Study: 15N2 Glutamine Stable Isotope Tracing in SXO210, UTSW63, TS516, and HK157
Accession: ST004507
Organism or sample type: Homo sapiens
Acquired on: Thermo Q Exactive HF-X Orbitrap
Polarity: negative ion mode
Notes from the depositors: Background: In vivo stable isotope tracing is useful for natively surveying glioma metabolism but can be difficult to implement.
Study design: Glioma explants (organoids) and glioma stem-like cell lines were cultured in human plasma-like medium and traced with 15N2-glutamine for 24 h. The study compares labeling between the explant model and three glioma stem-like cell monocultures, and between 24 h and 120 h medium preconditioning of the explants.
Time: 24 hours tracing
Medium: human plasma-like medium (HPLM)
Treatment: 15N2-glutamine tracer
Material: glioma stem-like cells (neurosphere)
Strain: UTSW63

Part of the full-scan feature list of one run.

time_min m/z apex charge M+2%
4.82 94.998 7.2e4 - -
4.82 321.052 6.8e4 - -
4.82 220.161 6.1e4 - -
4.82 271.105 5.3e4 - -
4.82 294.034 4.1e4 - -
4.82 382.032 3.8e4 - -
4.82 99.045 3.3e4 - -
4.82 280.056 3.3e4 - -
4.82 342.039 3.3e4 - -
4.82 304.083 3.3e4 - -
4.82 218.085 3.1e4 - -
4.82 120.066 2.8e4 - -
4.82 254.047 2.7e4 - -
4.84 242.985 1.6e5 - -
4.84 220.041 6.4e4 - -
4.84 318.078 5.0e4 - -
4.84 320.057 3.9e4 - -
4.84 326.065 2.8e4 - -
4.84 73.970 2.7e4 - -
4.84 87.030 2.7e4 - -
4.86 101.062 9.4e4 - -
4.86 220.039 4.5e4 - -
4.86 135.045 3.8e4 - -
4.86 89.026 2.7e4 - -
4.87 127.040 3.2e4 - -
4.87 243.135 2.6e4 - -
4.89 168.993 3.8e4 - -
4.89 207.945 3.7e4 - -
4.91 141.048 7.3e4 - -
4.91 110.024 6.1e4 - -
4.91 198.962 5.1e4 - -
4.91 292.917 4.5e4 - -
4.91 119.059 3.0e4 - -
4.91 330.901 2.9e4 - -
4.93 243.062 4.7e5 1 5
4.93 76.970 4.3e5 - -
4.93 111.020 1.6e5 - -
4.93 168.987 1.2e5 - -
4.93 112.040 9.3e4 - -
4.93 140.986 9.1e4 - -
4.93 244.059 7.9e4 - -
4.93 279.039 7.6e4 - -
4.95 306.058 6.6e4 - -
4.95 182.988 6.1e4 - -
4.95 139.051 4.3e4 - -
4.97 144.975 4.3e4 - -
4.97 149.994 3.6e4 - -
4.99 204.913 3.4e5 - -
4.99 188.939 9.6e4 - -
4.99 224.808 4.3e4 - -
5.01 244.905 1.2e5 - -
5.01 260.879 1.0e5 - -
5.01 169.029 8.4e4 - -
5.01 198.965 7.4e4 - -
5.01 228.931 6.7e4 - -
5.01 408.854 3.6e4 - -
5.03 135.031 3.1e5 - -
5.03 162.960 1.1e5 - -
5.03 164.978 7.7e4 - -
5.03 94.997 5.8e4 - -
5.03 222.885 4.1e4 - -
5.03 264.031 3.8e4 - -
5.03 144.066 2.7e4 - -
5.03 336.877 2.7e4 - -
5.05 82.954 1.8e5 - -
5.05 110.975 1.0e5 - -
5.05 168.949 6.1e4 - -
5.05 101.080 5.4e4 - -
5.05 326.851 4.8e4 - -
5.05 167.931 4.4e4 - -
5.05 94.964 4.4e4 - -
5.05 101.042 4.3e4 - -
5.05 144.012 3.4e4 - -
5.05 119.011 3.3e4 - -
5.05 384.834 3.0e4 - -
5.05 211.965 2.7e4 - -
5.07 84.951 3.8e4 - -
5.07 220.008 2.7e4 - -
5.09 340.924 3.3e4 - -
5.09 280.957 2.8e4 - -
5.11 220.887 2.5e5 - -
5.11 212.987 5.3e4 - -
5.11 99.020 3.8e4 - -
5.11 155.037 3.0e4 - -
5.13 208.065 1.0e5 - -
5.13 177.983 2.9e4 - -
5.13 124.004 2.8e4 - -
5.15 140.986 7.7e4 - -
5.15 178.934 5.9e4 - -
5.15 310.935 5.3e4 - -
5.15 294.877 3.0e4 - -
5.17 155.004 6.7e4 - -
5.17 278.903 3.6e4 - -
5.19 128.010 5.5e5 1 -
5.19 270.101 3.9e5 - -
5.19 168.985 5.6e4 - -
5.19 74.033 5.3e4 - -
5.19 310.877 5.0e4 - -
5.21 115.040 3.4e5 - -
5.21 206.911 3.4e4 - -
5.21 294.903 3.0e4 - -
5.23 220.990 4.8e4 - -
5.23 350.870 2.8e4 - -
5.23 342.825 2.8e4 - -
5.25 180.952 1.1e5 - -
5.25 215.032 8.9e4 - -
5.27 326.909 9.4e4 - -
5.27 101.042 5.1e4 - -
5.27 168.994 4.1e4 - -
5.27 174.007 3.4e4 - -
5.27 149.994 2.8e4 - -
5.27 113.035 2.6e4 - -
5.29 342.882 9.5e4 - -
5.29 168.948 7.4e4 - -
5.29 384.830 3.4e4 - -
5.29 154.966 3.0e4 - -
5.31 141.012 7.9e4 - -
5.31 119.011 5.4e4 - -
5.31 217.030 3.8e4 - -
5.31 156.066 2.6e4 - -
5.33 172.098 1.2e5 - -
5.33 137.996 6.2e4 - -
5.33 156.965 2.9e4 - -
5.35 121.031 2.2e5 - -
5.35 141.048 1.2e5 - -
5.35 169.031 8.0e4 - -
5.35 222.936 5.0e4 - -
5.35 169.011 4.4e4 - -
5.35 101.080 4.2e4 - -
5.35 408.912 3.8e4 - -
5.35 94.998 2.8e4 - -
5.35 206.967 2.8e4 - -
5.37 236.861 5.5e4 - -
5.37 190.993 3.8e4 - -
5.37 246.903 3.0e4 - -
5.37 424.828 2.7e4 - -
5.39 238.910 5.5e4 - -
5.39 149.994 3.3e4 - -
5.40 302.890 1.9e5 - -
5.40 158.970 5.9e4 - -
5.42 270.942 1.2e5 - -
5.42 194.940 4.5e4 - -
5.42 392.880 3.5e4 - -
5.44 286.916 2.3e5 - -
5.44 140.985 1.5e5 - -
5.46 248.057 1.1e5 - -
5.46 358.856 4.7e4 - -
5.46 440.859 3.5e4 - -
5.46 141.007 3.1e4 - -
5.46 314.928 2.9e4 - -
5.48 384.893 1.2e5 - -
5.48 424.886 4.7e4 - -
5.48 276.853 4.2e4 - -
5.48 385.112 3.0e4 - -
5.50 204.970 3.1e5 - -
5.50 149.994 4.0e4 - -
5.52 220.944 4.0e5 - -
5.52 121.031 2.1e5 - -
5.52 270.935 8.8e4 - -
5.52 163.072 7.4e4 - -
5.52 400.867 5.3e4 - -
5.52 352.945 5.1e4 - -
5.52 276.943 4.6e4 - -
5.52 223.093 3.7e4 - -
5.54 320.919 3.0e4 - -
5.54 226.068 2.7e4 - -
5.56 216.990 3.7e4 - -
5.56 304.888 3.0e4 - -
5.56 164.110 2.7e4 - -
5.58 249.049 2.7e5 1 -
5.58 178.051 1.4e5 - -
5.58 132.012 8.7e4 - -
5.58 222.030 6.4e4 - -
5.58 156.955 4.5e4 - -
5.58 211.965 3.8e4 - -
5.58 214.015 3.5e4 - -
5.58 73.018 3.4e4 - -
5.58 146.933 3.2e4 - -
5.58 289.948 3.0e4 - -
5.60 246.074 3.6e5 1 -
5.60 204.064 9.2e4 - -
5.60 196.983 9.2e4 - -
5.60 147.045 6.9e4 - -
5.60 474.883 3.1e4 - -
5.62 262.048 7.2e4 - -
5.62 168.948 6.0e4 - -
5.62 173.082 6.0e4 - -
5.62 466.896 5.3e4 - -
5.62 265.023 4.6e4 - -
5.62 119.037 4.5e4 - -
5.62 264.953 4.2e4 - -
5.62 286.067 3.1e4 - -
5.62 254.884 2.8e4 - -
5.64 181.009 3.6e5 - -
5.64 176.983 1.4e5 - -
5.64 318.864 6.6e4 - -
5.64 146.968 4.2e4 - -
5.64 454.111 2.6e4 - -
5.66 114.980 5.7e4 - -
5.66 212.015 3.1e4 - -
5.66 238.916 2.7e4 - -
5.68 450.922 5.3e4 - -
5.68 156.998 4.2e4 - -
5.68 506.889 2.9e4 - -
5.70 160.010 2.7e4 - -
5.72 215.065 2.2e5 - -
5.72 267.073 9.7e4 - -
5.72 188.046 5.7e4 - -
5.72 352.938 5.2e4 - -
5.72 224.806 5.1e4 - -
5.72 222.942 3.8e4 - -
5.72 113.035 3.0e4 - -
5.72 272.098 2.9e4 - -
5.72 490.915 2.8e4 - -
5.72 264.031 2.7e4 - -
5.74 212.090 3.9e5 - -
5.74 254.961 1.4e5 - -
5.74 131.084 1.2e5 - -
5.74 228.064 7.4e4 - -
5.74 170.080 5.8e4 - -
5.74 176.093 4.8e4 - -
5.74 374.920 3.9e4 - -
5.74 157.026 3.9e4 - -
5.76 146.082 4.5e4 - -
5.76 303.081 3.9e4 - -
5.76 231.039 3.7e4 - -
5.76 146.024 3.4e4 - -
5.78 140.985 2.0e5 - -
5.78 300.106 1.5e5 - -
5.78 122.022 8.6e4 - -
5.78 168.987 7.0e4 - -
5.78 322.088 5.2e4 - -
5.78 130.089 4.5e4 - -
5.78 146.932 3.6e4 - -
5.78 330.060 3.2e4 - -
5.80 240.085 7.8e4 - -
5.80 318.995 5.2e4 - -
5.80 121.999 3.0e4 - -
5.80 156.030 2.7e4 - -
5.81 156.998 4.4e4 - -
5.81 390.894 3.5e4 - -
5.81 139.007 2.7e4 - -
5.83 243.080 2.9e4 - -
5.83 160.015 2.7e4 - -
5.85 236.918 1.7e5 - -
5.85 318.921 1.6e5 - -
5.85 320.914 3.2e4 - -
5.85 330.942 3.0e4 - -
5.87 141.047 2.0e5 - -
5.87 145.050 9.1e4 - -
5.89 246.981 3.5e5 - -
5.89 302.947 2.0e5 - -
5.89 130.051 1.5e5 - -
5.89 368.919 1.1e5 - -
5.89 522.862 3.3e4 - -
5.91 286.973 1.4e5 - -
5.93 156.998 4.6e4 - -
5.93 159.015 3.7e4 - -
5.95 131.090 7.8e4 - -
5.95 299.006 5.9e4 - -
5.95 387.026 2.8e4 - -
5.95 212.015 2.8e4 - -
5.97 109.004 5.7e5 - -
5.97 482.927 5.3e4 - -
5.97 119.031 5.0e4 - -
5.97 482.870 4.1e4 - -
5.97 234.975 3.4e4 - -
5.97 137.018 2.9e4 - -
5.99 141.013 1.2e5 - -
5.99 119.010 6.6e4 - -
6.01 363.906 7.4e4 - -
6.01 181.050 3.8e4 - -
6.01 263.958 3.6e4 - -
6.03 103.040 1.9e5 - -
6.03 146.998 1.7e5 - -
6.03 120.038 1.6e5 - -
6.03 146.932 1.6e5 - -
6.03 265.929 1.4e5 - -
6.03 164.938 6.3e4 - -
6.03 223.919 4.6e4 - -
6.03 387.925 4.3e4 - -
6.03 117.955 3.8e4 - -
6.05 305.922 8.8e4 - -
6.05 204.000 8.1e4 - -
6.05 331.958 7.8e4 - -
6.05 281.903 7.6e4 - -
6.05 321.896 7.4e4 - -
6.05 147.963 6.7e4 - -
6.05 183.984 5.5e4 - -
6.05 273.076 4.5e4 - -
6.05 286.003 4.3e4 - -
6.05 366.881 4.1e4 - -
6.05 284.878 3.6e4 - -
6.05 149.994 3.5e4 - -
6.05 371.894 3.3e4 - -
6.05 113.061 2.7e4 - -
6.07 143.071 1.3e5 - -
6.07 249.955 1.1e5 - -
6.07 159.965 1.1e5 - -
6.07 347.932 9.4e4 - -
6.07 115.003 5.4e4 - -
6.07 219.977 5.2e4 - -
6.07 350.907 5.1e4 - -
6.07 429.936 4.8e4 - -
6.07 289.948 4.7e4 - -
6.07 239.893 3.5e4 - -
6.07 305.865 2.9e4 - -
6.07 265.987 2.9e4 - -
6.09 101.981 1.7e5 - -
6.09 403.899 3.5e4 - -
6.09 387.867 3.4e4 - -
6.09 268.904 3.3e4 - -
6.09 485.902 3.3e4 - -
6.09 337.870 2.9e4 - -
6.11 240.964 2.6e4 - -
6.15 299.006 6.3e4 - -
6.17 141.047 2.1e5 - -
6.17 285.085 1.2e5 - -
6.17 416.898 4.6e4 - -
6.17 307.067 4.5e4 - -
6.17 301.059 4.1e4 - -
6.17 87.046 4.0e4 - -
6.17 212.078 3.8e4 - -
6.17 224.807 3.6e4 - -
6.17 284.029 2.9e4 - -
6.19 225.064 1.2e5 - -
6.19 119.059 6.5e4 - -
6.19 157.027 5.2e4 - -
6.19 323.041 4.9e4 - -
6.19 141.007 4.1e4 - -
6.19 288.060 4.1e4 - -
6.19 320.913 3.0e4 - -
6.19 231.978 2.9e4 - -
6.21 89.040 4.0e5 - -
6.21 89.023 1.8e5 - -
6.21 160.061 6.8e4 - -
6.21 241.038 5.8e4 - -
6.21 116.050 3.5e4 - -
6.21 121.999 3.0e4 - -
6.22 89.008 4.9e5 - -
6.22 148.043 2.3e5 - -
6.22 201.038 1.4e5 - -
6.22 211.020 9.4e4 - -
6.22 89.027 8.8e4 - -
6.22 313.039 7.8e4 - -
6.22 275.012 6.3e4 - -
6.22 208.983 4.2e4 - -
6.22 292.966 4.2e4 - -
6.22 133.031 3.3e4 - -
6.22 532.925 3.1e4 - -
6.22 390.943 2.9e4 - -
6.22 123.009 2.6e4 - -
6.24 174.002 2.0e5 - -
6.24 187.001 1.6e5 - -
6.24 171.015 1.5e5 - -
6.24 129.017 1.4e5 - -
6.24 186.045 1.3e5 - -
6.24 230.046 1.1e5 - -
6.24 231.036 1.0e5 - -
6.24 233.021 1.0e5 - -
6.24 290.986 9.3e4 - -
6.24 224.804 7.5e4 - -
6.24 247.013 7.1e4 - -
6.24 193.009 5.9e4 - -
6.24 226.994 5.2e4 - -
6.24 376.906 4.9e4 - -
6.24 119.037 4.8e4 - -
6.24 115.021 4.6e4 - -
6.24 253.030 4.4e4 - -
6.24 189.976 4.3e4 - -
6.24 335.021 3.0e4 - -
6.26 151.026 6.9e4 - -
6.26 372.989 3.3e4 - -
6.26 630.902 2.6e4 - -
6.28 164.035 3.8e4 - -
6.28 83.025 3.7e4 - -
6.28 506.889 3.3e4 - -
6.28 260.879 3.2e4 - -
6.32 548.899 3.6e4 - -
6.32 87.020 3.4e4 - -
6.34 157.994 1.5e5 1 -
6.34 482.927 6.9e4 - -
6.34 141.025 5.7e4 - -
6.34 178.934 3.5e4 - -
6.34 156.987 3.3e4 - -
6.34 94.030 3.1e4 - -
6.34 354.972 2.8e4 - -
6.36 262.955 4.5e5 - -
6.36 238.994 9.5e4 - -
6.36 400.924 9.4e4 - -
6.36 199.134 3.4e4 - -
6.36 176.983 2.8e4 - -
6.36 139.007 2.8e4 - -
6.36 502.946 2.7e4 - -
6.38 166.054 5.6e5 - -
6.38 236.992 2.9e5 - -
6.38 384.951 9.6e4 - -
6.38 466.953 5.1e4 - -
6.38 381.005 4.6e4 - -
6.38 568.973 3.4e4 - -
